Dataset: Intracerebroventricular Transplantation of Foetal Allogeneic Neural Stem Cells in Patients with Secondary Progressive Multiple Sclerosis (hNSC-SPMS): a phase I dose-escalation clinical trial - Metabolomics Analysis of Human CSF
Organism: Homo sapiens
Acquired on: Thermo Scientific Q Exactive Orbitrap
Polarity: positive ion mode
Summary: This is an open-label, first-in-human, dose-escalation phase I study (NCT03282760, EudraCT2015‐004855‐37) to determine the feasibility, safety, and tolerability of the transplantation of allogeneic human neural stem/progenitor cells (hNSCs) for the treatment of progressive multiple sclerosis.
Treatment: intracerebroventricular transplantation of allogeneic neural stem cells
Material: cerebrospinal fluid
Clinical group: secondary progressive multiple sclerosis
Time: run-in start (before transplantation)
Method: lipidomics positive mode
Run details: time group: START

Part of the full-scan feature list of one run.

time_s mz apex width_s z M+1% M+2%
48 133.065 3.6e4 6 - - -
48 362.957 3.5e4 34 - - -
48 611.166 2.9e4 39 - - -
48 593.157 2.7e4 40 - - -
48 185.128 2.2e4 36 - - -
48 162.066 2.2e4 30 - - -
50 446.253 1.5e5 8 1 41 -
50 488.300 8.4e4 8 - - -
50 226.109 3.7e4 63 - - -
50 243.119 2.5e4 35 - - -
50 467.125 1.8e4 9 - - -
51 349.001 6.5e4 30 1 35 -
51 486.996 4.3e4 36 - - -
51 471.018 3.4e4 39 - - -
51 128.107 2.9e4 41 - - -
51 434.971 2.0e4 5 - - -
51 297.242 2.0e4 30 - - -
51 206.175 1.9e4 36 - - -
51 195.087 1.8e4 11 - - -
52 642.210 2.1e4 17 - - -
52 521.184 1.8e4 36 - - -
54 142.035 1.9e5 69 - - -
54 343.295 6.5e4 7 - - -
54 431.004 4.9e4 34 1 37 -
54 144.032 3.3e4 39 - - -
54 252.230 3.2e4 7 - - -
54 183.098 3.0e4 40 - - -
54 240.232 3.0e4 7 - - -
54 249.185 2.8e4 7 - - -
54 364.979 2.7e4 23 - - -
54 146.118 2.4e4 38 - - -
55 389.015 6.9e4 36 1 33 -
55 202.056 3.4e4 38 - - -
55 635.148 1.3e4 7 - - -
56 353.069 6.0e4 12 - - -
56 222.055 4.1e4 59 - - -
56 670.243 2.4e4 36 - - -
56 173.078 2.0e4 17 - - -
56 420.970 1.8e4 14 - - -
56 341.001 1.8e4 16 - - -
